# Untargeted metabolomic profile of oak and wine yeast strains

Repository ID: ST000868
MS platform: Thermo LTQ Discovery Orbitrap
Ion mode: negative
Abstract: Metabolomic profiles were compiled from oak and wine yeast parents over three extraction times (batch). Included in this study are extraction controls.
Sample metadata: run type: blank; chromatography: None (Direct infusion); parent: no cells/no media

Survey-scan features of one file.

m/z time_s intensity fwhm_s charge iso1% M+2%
314.890 4 3.6e4 11 - - -
195.940 5 3.8e4 4 - - -
425.258 6 4.9e4 8 - - -
321.211 6 4.9e4 9 - - -
353.201 7 5.1e4 7 - - -
699.861 7 3.8e4 2 - - -
357.074 7 2.8e4 7 - - -
279.164 7 1.0e6 6 1 13 5
677.499 7 4.6e5 8 1 39 11
96.961 7 3.3e5 7 - - -
323.190 7 1.7e5 8 - - -
367.217 7 1.0e5 8 - - -
79.958 7 7.2e4 11 - - -
315.254 7 6.2e4 5 - - -
699.481 7 4.2e4 8 - - -
80.966 7 3.2e4 5 - - -
295.265 7 2.9e4 11 - - -
307.195 8 1.6e6 7 1 14 -
293.180 8 1.2e6 7 1 14 4
265.148 8 6.2e5 6 1 13 -
241.218 8 2.8e5 6 - - -
337.206 8 1.9e5 7 - - -
269.213 8 8.8e4 7 - - -
299.260 8 6.4e4 9 - - -
411.243 8 5.0e4 6 - - -
381.232 8 1.3e5 8 - - -
297.244 8 1.1e5 6 - - -
223.029 8 8.6e4 8 - - -
309.175 8 8.6e4 5 - - -
282.253 8 4.8e4 2 - - -
115.077 8 4.1e4 9 - - -
399.749 8 3.6e4 5 - - -
187.098 8 3.6e4 4 - - -
213.187 8 2.8e4 5 - - -
125.098 8 2.7e4 5 - - -
227.202 9 6.4e6 6 1 14 1
255.233 9 6.2e6 6 1 16 1
283.265 9 4.7e6 7 1 17 1
269.249 9 2.5e5 6 1 19 -
451.330 9 1.5e5 7 1 24 -
325.185 9 1.4e5 6 - - -
157.124 9 6.9e4 7 - - -
199.171 9 5.7e4 4 - - -
251.097 9 3.8e4 3 - - -
257.151 9 3.6e4 2 - - -
168.028 9 3.5e4 5 - - -
253.217 9 3.5e4 10 - - -
311.169 9 9.2e4 8 - - -
271.229 9 7.6e4 6 - - -
143.108 9 7.1e4 6 - - -
339.201 9 6.5e4 7 - - -
299.202 9 4.7e4 7 - - -
145.062 9 4.1e4 8 - - -
338.210 9 2.7e4 6 - - -
146.046 9 2.6e4 3 - - -
118.942 10 5.3e4 8 - - -
447.135 10 4.5e4 6 - - -
224.907 10 3.4e4 9 - - -
399.734 10 3.3e4 6 - - -
148.989 10 3.2e4 3 - - -
108.997 10 3.3e5 7 - - -
168.964 10 6.4e4 7 - - -
236.912 10 4.4e4 8 - - -
90.986 10 3.5e4 4 - - -
197.010 10 2.5e4 6 - - -
151.044 11 4.1e4 6 - - -
314.874 11 2.9e4 3 - - -
196.867 11 3.2e4 6 - - -
310.972 11 3.0e4 3 - - -
350.871 12 7.2e4 14 - - -
113.059 12 5.6e4 5 - - -
242.948 12 3.8e4 4 - - -
176.976 12 3.3e4 5 - - -
78.967 12 2.6e4 7 - - -
316.878 13 4.2e4 4 - - -
216.922 13 3.8e4 4 - - -
322.887 13 5.5e4 14 - - -
260.880 13 1.9e4 4 - - -
486.019 14 4.4e4 8 - - -
192.995 14 3.8e4 4 - - -
357.077 14 3.0e4 3 - - -
282.252 14 3.9e4 4 - - -
699.867 15 4.0e4 6 - - -
195.813 17 5.5e4 8 - - -
216.922 17 6.4e4 3 - - -
260.880 17 4.0e4 4 - - -
178.963 17 2.9e4 3 - - -
783.228 18 4.5e4 21 - - -
699.856 18 3.4e4 2 - - -
196.915 18 6.5e4 22 - - -
172.930 18 4.1e4 10 - - -
318.889 18 3.9e4 4 - - -
256.915 18 3.0e4 9 - - -
100.986 19 1.4e5 2 - - -
144.976 19 1.1e5 2 - - -
288.895 19 4.5e4 6 - - -
282.252 19 4.0e4 5 - - -
236.987 19 3.2e4 10 - - -
195.805 19 7.6e4 2 - - -
326.852 19 4.0e4 7 - - -
292.892 19 3.4e4 8 - - -
178.020 19 2.4e4 5 - - -
142.094 20 3.0e4 5 - - -
195.809 21 7.0e4 14 - - -
270.881 21 3.5e4 7 - - -
354.866 21 3.2e4 3 - - -
75.963 21 2.9e4 6 - - -
263.028 22 3.8e4 14 - - -
217.002 22 3.1e4 3 - - -
182.932 22 6.0e4 14 - - -
216.005 22 4.9e4 4 - - -
336.899 22 4.1e4 13 - - -
139.036 22 4.0e4 20 - - -
157.124 22 3.2e4 3 - - -
416.843 22 3.1e4 2 - - -
198.955 23 3.4e4 5 - - -
299.202 23 3.3e4 3 - - -
139.025 24 6.8e4 14 - - -
216.922 24 5.2e4 14 - - -
172.930 24 2.3e4 5 - - -
317.904 24 1.9e4 3 - - -
76.970 25 1.1e6 17 - - -
195.804 25 6.0e4 5 - - -
219.067 25 5.1e4 15 - - -
486.007 25 4.7e4 2 - - -
321.211 25 2.9e4 7 - - -
118.943 25 1.9e4 5 - - -
298.914 25 4.6e4 25 - - -
399.749 25 4.0e4 9 - - -
318.888 26 4.4e4 10 - - -
223.130 26 2.8e4 3 - - -
220.937 27 4.4e4 10 - - -
173.958 27 3.7e4 13 - - -
258.894 27 3.1e4 6 - - -
166.019 27 3.1e4 4 - - -
270.881 27 3.5e4 6 - - -
83.048 27 2.8e4 4 - - -
195.940 28 4.5e4 6 - - -
282.253 28 4.1e4 8 - - -
236.912 28 3.6e4 7 - - -
486.014 29 5.0e4 2 - - -
196.865 29 3.3e4 5 - - -
143.108 29 3.5e4 5 - - -
314.890 29 3.2e4 3 - - -
241.218 29 2.9e4 3 - - -
216.919 30 4.2e4 13 - - -
236.987 30 3.3e4 5 - - -
96.985 31 4.1e4 4 - - -
439.274 31 4.0e4 10 - - -
79.958 31 3.9e4 12 - - -
214.915 31 3.1e4 10 - - -
192.994 31 4.9e4 19 - - -
279.164 31 4.2e4 4 - - -
338.861 31 3.7e4 8 - - -
183.026 32 3.5e4 26 - - -
76.963 32 3.5e4 13 - - -
326.852 33 3.7e4 8 - - -
263.028 33 3.9e4 10 - - -
66.086 33 2.4e4 3 - - -
486.024 34 4.4e4 5 - - -
76.964 34 3.4e4 8 - - -
223.130 34 2.9e4 3 - - -
206.912 34 2.6e4 3 - - -
318.120 36 3.6e4 9 - - -
260.880 36 3.1e4 4 - - -
220.937 38 3.3e4 7 - - -
314.889 38 3.5e4 6 - - -
94.981 38 3.0e6 11 - - -
60.993 38 4.7e4 4 - - -
214.915 39 4.5e4 8 - - -
173.958 39 3.7e4 3 - - -
96.985 39 3.6e4 5 - - -
292.954 40 3.6e4 24 - - -
157.124 41 3.3e4 4 - - -
278.922 41 3.3e4 6 - - -
